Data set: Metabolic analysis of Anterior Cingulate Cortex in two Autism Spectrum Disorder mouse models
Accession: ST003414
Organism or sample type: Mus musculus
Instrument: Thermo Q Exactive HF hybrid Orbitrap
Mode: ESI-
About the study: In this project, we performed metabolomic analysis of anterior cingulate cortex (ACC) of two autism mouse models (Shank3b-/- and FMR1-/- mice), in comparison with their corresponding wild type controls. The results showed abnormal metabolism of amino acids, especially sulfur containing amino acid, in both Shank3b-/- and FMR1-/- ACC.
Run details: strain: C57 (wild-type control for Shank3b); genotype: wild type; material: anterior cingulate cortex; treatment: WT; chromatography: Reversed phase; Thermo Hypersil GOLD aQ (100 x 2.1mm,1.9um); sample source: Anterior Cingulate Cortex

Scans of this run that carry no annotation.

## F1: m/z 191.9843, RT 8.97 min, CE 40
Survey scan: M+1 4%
70-100%	59.0140
0-10%	90.9242, 107.9269

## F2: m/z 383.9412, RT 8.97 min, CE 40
70-100%	59.0141
30-70%	235.9740
10-30%	71.8841, 137.0800, 193.9646

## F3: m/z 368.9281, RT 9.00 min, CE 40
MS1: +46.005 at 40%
70-100%	59.0140
30-70%	234.9754
10-30%	160.8458, 366.2905

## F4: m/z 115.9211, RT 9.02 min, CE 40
70-100%	115.9210
30-70%	99.9261
0-10%	100.9263

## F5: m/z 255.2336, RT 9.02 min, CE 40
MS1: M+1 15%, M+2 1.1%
70-100%	255.2337
0-10%	63.8079

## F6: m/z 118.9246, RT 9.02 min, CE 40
70-100%	118.9247
0-10%	99.9260, 101.9244, 101.9308

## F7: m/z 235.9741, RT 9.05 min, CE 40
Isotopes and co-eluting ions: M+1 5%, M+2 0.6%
70-100%	59.0140
0-10%	191.9845, 208.9508, 235.9740

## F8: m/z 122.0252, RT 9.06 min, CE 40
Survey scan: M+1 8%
70-100%	94.0300, 122.0250
30-70%	66.0351

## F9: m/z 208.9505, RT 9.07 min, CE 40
70-100%	178.9112
30-70%	59.0139, 208.9509
10-30%	104.1149, 107.9260, 144.9234, 148.8144

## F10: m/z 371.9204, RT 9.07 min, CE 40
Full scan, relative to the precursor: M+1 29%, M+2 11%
70-100%	59.0139
30-70%	193.9634, 235.9743
10-30%	122.0893, 133.8586, 152.8651

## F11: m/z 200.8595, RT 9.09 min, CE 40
70-100%	99.9261
30-70%	200.8596
10-30%	59.0140
0-10%	100.9263

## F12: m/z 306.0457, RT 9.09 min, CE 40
70-100%	174.0244, 288.0353, 302.2980
30-70%	51.0780, 75.0058, 172.9467, 175.0210

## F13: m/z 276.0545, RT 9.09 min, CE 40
70-100%	130.0179, 131.0138
30-70%	93.0452, 143.9403, 189.1582

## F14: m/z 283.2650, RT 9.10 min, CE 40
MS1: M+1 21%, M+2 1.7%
70-100%	283.2649
0-10%	283.1719, 283.1849, 283.3218, 283.3383

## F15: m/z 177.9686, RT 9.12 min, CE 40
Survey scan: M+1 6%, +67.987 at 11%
70-100%	59.0140
0-10%	59.5718, 64.6716, 66.7553, 91.9215, 108.9240

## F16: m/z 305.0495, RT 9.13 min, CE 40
70-100%	50.0060, 60.0711, 61.0784, 61.4441, 67.7060, 187.4956

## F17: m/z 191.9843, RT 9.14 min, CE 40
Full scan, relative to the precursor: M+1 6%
70-100%	59.0140
0-10%	55.5690, 90.2075, 101.5299, 104.6724, 107.9264, 159.2111, 173.8171

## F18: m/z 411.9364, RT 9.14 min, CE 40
70-100%	59.0141
30-70%	132.1019, 149.1126, 235.9745

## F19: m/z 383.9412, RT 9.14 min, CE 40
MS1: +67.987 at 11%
70-100%	59.0140
30-70%	235.9733
10-30%	149.1203, 207.9782, 353.8351

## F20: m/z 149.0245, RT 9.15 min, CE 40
70-100%	59.4125, 80.7763, 103.7867, 111.5760, 118.4948, 121.0293

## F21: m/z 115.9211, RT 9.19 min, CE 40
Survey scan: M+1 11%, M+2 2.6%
70-100%	115.9210
30-70%	99.9261
0-10%	100.9262

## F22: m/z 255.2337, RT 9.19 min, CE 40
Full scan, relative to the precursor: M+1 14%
70-100%	255.2337
0-10%	255.1684

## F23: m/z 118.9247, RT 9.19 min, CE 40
70-100%	118.9247
0-10%	57.0686, 99.9262, 101.9243

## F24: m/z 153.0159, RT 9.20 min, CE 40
70-100%	133.0096
10-30%	153.0162
0-10%	68.9298, 124.0237, 129.9061, 149.1235

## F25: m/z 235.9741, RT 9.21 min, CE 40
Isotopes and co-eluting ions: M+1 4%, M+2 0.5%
70-100%	59.0140
0-10%	191.9845, 208.9509, 235.9741

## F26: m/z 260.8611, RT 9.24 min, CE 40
70-100%	130.0177
30-70%	129.0211, 131.0138, 142.9251, 260.8616
10-30%	217.0354, 242.8505, 243.0309
0-10%	51.0177

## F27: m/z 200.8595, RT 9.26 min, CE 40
70-100%	99.9261, 200.8597
10-30%	59.0140
0-10%	100.9262

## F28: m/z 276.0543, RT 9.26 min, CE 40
70-100%	130.0179, 131.0146, 276.0532
30-70%	125.8772, 140.1316

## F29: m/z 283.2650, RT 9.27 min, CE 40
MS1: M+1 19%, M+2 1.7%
70-100%	283.2648
0-10%	70.8153

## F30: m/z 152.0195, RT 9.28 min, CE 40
70-100%	132.0134
30-70%	133.0095
10-30%	81.9942, 152.0203

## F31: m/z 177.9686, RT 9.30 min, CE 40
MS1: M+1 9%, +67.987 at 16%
70-100%	59.0140
0-10%	90.9236, 91.9314, 108.9245, 150.9969, 156.0640

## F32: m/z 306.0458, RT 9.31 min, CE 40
70-100%	175.0209
30-70%	52.3948, 62.3808, 76.8651, 80.9638, 95.4442, 96.3578, 105.4366, 113.8266, 114.1700, 243.4638, 304.3843

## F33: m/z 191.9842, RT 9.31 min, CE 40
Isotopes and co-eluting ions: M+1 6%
70-100%	59.0140
0-10%	89.8742, 107.9267, 120.0621, 184.1295

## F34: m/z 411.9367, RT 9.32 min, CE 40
70-100%	59.0141, 235.9748
30-70%	61.9237, 73.9316, 75.0563, 115.0792, 115.8816, 128.0536, 194.1756, 302.3168

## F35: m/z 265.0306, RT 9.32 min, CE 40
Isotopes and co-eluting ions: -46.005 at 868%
70-100%	133.0094, 142.9252
30-70%	265.0319
10-30%	73.0724, 95.0035, 95.1036, 127.0900, 161.0742, 183.9186

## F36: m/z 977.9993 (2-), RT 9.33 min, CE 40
70-100%	977.9958
10-30%	148.6482, 149.1174, 190.2435, 235.1631, 352.2118, 354.8656, 630.1418, 962.9947, 968.9858, 969.4954
0-10%	159.6736

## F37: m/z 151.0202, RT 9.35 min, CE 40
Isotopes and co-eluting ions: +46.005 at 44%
70-100%	131.0142
30-70%	132.0138, 136.0172
10-30%	118.9006, 132.1564
0-10%	78.9564

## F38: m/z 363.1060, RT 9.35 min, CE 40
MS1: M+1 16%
70-100%	363.1051
30-70%	80.9651, 161.1596, 229.2286, 276.0750, 277.8394
10-30%	50.9649

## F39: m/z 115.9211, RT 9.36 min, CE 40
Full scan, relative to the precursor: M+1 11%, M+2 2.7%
70-100%	115.9210
30-70%	99.9261
0-10%	100.9262

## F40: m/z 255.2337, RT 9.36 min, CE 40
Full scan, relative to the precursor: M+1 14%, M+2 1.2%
70-100%	255.2336
0-10%	255.1697, 255.3150

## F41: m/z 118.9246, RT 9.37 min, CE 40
70-100%	118.9247
0-10%	99.9261, 101.9243

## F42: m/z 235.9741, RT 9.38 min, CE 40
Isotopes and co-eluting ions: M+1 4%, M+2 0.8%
70-100%	59.0140
0-10%	191.9845, 208.9508, 235.9740

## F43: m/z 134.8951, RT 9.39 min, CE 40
70-100%	134.8950
0-10%	53.0243, 64.9894, 67.9434, 99.9260

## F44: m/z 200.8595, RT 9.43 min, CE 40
70-100%	99.9261, 200.8596
10-30%	59.0140
0-10%	100.9262

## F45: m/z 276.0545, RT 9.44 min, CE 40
70-100%	130.0175, 131.0141
30-70%	127.0822, 196.0869, 276.0540

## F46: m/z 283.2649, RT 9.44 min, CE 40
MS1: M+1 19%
70-100%	283.2650
0-10%	70.8154

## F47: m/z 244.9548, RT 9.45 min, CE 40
70-100%	142.9255
30-70%	244.9550
0-10%	132.1857, 143.9257

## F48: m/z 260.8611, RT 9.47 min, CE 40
70-100%	130.0176
30-70%	129.0214, 142.9251
10-30%	131.0141, 217.0346, 218.0315, 242.8501, 243.0321, 260.8624
0-10%	50.9835, 78.9782

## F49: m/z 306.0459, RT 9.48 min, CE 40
70-100%	174.0242, 175.0208, 288.0355
30-70%	109.8527

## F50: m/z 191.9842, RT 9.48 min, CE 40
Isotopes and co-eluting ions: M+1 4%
70-100%	59.0140
0-10%	90.9241, 91.9312, 107.9266, 113.9556, 129.9072, 149.9388

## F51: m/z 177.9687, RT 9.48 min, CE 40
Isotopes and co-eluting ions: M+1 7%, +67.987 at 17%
70-100%	59.0140
0-10%	81.9517, 101.1371, 149.1213

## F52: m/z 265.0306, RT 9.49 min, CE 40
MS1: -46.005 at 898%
70-100%	133.0099, 142.9258
30-70%	131.0146
10-30%	176.8479, 191.9712

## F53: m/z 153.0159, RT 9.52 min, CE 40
70-100%	133.0096
10-30%	153.0165
0-10%	88.0045

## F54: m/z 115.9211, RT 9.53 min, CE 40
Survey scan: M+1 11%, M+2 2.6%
70-100%	115.9210
30-70%	99.9261
0-10%	100.9263

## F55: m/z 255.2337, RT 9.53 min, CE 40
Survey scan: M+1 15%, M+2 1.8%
70-100%	255.2337
0-10%	63.8079

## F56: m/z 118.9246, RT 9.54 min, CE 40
70-100%	118.9246
0-10%	54.8949, 80.0908, 99.9258, 101.9243, 101.9306

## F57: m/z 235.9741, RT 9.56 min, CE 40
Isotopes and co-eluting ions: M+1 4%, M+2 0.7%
70-100%	59.0140
0-10%	60.0174, 191.9844, 208.9510, 235.9739

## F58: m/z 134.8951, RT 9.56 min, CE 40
70-100%	134.8950
0-10%	99.9261, 117.9189

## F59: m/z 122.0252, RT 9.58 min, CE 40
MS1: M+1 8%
70-100%	94.0303, 122.0251
30-70%	66.0351
0-10%	66.9343, 81.0606

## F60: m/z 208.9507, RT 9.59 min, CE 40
70-100%	178.9114
10-30%	59.0140, 107.9268, 140.1589, 208.9491

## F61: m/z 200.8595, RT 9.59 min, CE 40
70-100%	99.9261
30-70%	200.8596
0-10%	59.0140, 100.9261

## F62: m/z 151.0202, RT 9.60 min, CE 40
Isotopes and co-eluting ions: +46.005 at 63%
70-100%	131.0143
30-70%	132.0134, 136.0169
10-30%	101.1349, 108.0216, 118.9006

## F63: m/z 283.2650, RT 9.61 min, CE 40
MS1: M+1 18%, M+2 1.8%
70-100%	283.2649
0-10%	70.8154

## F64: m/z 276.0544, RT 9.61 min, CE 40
70-100%	130.0176, 131.0138, 276.0538
30-70%	144.0332, 145.0293, 262.1533
10-30%	88.1080

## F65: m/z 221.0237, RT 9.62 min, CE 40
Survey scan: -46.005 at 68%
70-100%	221.0238
10-30%	59.0140, 89.0025
0-10%	124.9471, 160.9377

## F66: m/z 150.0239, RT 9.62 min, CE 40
70-100%	130.0176
10-30%	131.0151

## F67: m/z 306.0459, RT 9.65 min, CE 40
70-100%	174.0247, 175.0204, 288.0343, 302.2859
30-70%	80.9700, 90.0527, 99.9611, 116.9490

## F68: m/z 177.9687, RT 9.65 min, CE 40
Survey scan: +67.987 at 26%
70-100%	59.0140
0-10%	51.7887, 52.2476, 52.7121, 90.8390, 90.9236, 95.3183, 114.6653

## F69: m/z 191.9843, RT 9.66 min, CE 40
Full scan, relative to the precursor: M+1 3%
70-100%	59.0140
0-10%	53.9249, 84.4217, 107.9267, 118.6582

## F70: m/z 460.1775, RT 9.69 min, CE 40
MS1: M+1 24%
70-100%	143.0466, 306.0751
30-70%	62.0435, 280.8174

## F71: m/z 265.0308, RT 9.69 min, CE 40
70-100%	133.0092, 142.9249
10-30%	220.9027, 221.0243, 265.0328

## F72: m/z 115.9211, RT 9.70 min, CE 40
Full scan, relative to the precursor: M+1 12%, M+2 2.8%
70-100%	115.9210
30-70%	99.9261
0-10%	100.9263

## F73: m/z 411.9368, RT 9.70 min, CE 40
70-100%	59.0138, 101.1385, 102.8940, 172.9499, 385.7681
30-70%	104.0738

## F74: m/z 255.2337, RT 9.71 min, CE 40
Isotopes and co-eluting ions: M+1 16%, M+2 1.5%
70-100%	255.2337
0-10%	63.8078

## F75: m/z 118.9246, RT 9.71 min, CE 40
70-100%	118.9247
0-10%	99.9262, 101.9244

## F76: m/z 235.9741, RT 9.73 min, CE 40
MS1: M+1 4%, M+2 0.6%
70-100%	59.0140
0-10%	191.9845, 208.9511, 235.9742

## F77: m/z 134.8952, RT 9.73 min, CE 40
70-100%	134.8950
0-10%	67.9964, 99.9261, 117.9185

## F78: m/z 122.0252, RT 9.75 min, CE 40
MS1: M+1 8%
70-100%	94.0302, 122.0252
30-70%	66.0350
10-30%	72.0922

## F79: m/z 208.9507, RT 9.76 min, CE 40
70-100%	178.9112
10-30%	59.0140, 60.9139, 107.9272, 208.9507
0-10%	67.8898, 201.2081

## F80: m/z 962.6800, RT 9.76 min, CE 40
70-100%	128.0363, 525.4088, 798.4496, 837.5428, 905.4025, 959.9228
30-70%	113.0354, 156.9258, 177.8976, 212.8503, 336.1763, 338.7019

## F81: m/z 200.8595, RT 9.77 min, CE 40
70-100%	99.9261
30-70%	200.8597
0-10%	59.0141, 100.9262

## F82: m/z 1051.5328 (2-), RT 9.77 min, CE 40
70-100%	1051.5345
10-30%	222.4800, 318.3003, 440.8704, 475.8274, 476.1295, 1042.5070, 1043.0337

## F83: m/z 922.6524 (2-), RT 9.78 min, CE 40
70-100%	128.0358
30-70%	127.0518, 141.0675, 180.0787, 198.0893, 894.1583, 906.1049, 907.5204, 908.9178, 912.3870, 937.4841, 948.1818, 970.5065, 985.0546

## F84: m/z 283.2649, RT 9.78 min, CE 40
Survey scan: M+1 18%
70-100%	283.2650
0-10%	70.8154

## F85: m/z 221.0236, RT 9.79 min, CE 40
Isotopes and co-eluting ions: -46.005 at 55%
70-100%	221.0237
10-30%	89.0027
0-10%	52.5581, 59.0143, 60.2474, 65.2710, 68.1793, 79.7383, 104.4180, 105.4170

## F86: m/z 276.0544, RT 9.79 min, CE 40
70-100%	130.0181, 131.0145
30-70%	68.0095, 144.0333, 145.0305, 172.9543, 276.0516

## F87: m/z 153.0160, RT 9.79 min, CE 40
70-100%	133.0097
10-30%	153.0159
0-10%	71.9894, 104.9731, 120.8957, 149.1142

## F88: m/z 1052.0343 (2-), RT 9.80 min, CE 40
70-100%	1052.0250
30-70%	1583.4445
10-30%	165.0906, 197.5989, 350.7142

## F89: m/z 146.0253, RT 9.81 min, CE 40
70-100%	146.0253
0-10%	51.4551, 55.9088, 59.8044, 77.5054, 127.8920

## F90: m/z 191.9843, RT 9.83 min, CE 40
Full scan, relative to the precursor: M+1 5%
70-100%	59.0140
0-10%	54.1926, 76.6513, 107.9267, 150.9337, 152.6405

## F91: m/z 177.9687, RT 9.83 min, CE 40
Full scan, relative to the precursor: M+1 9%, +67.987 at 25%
70-100%	59.0140
0-10%	90.9240, 91.9316, 104.0476, 110.8771, 117.1562, 151.9542
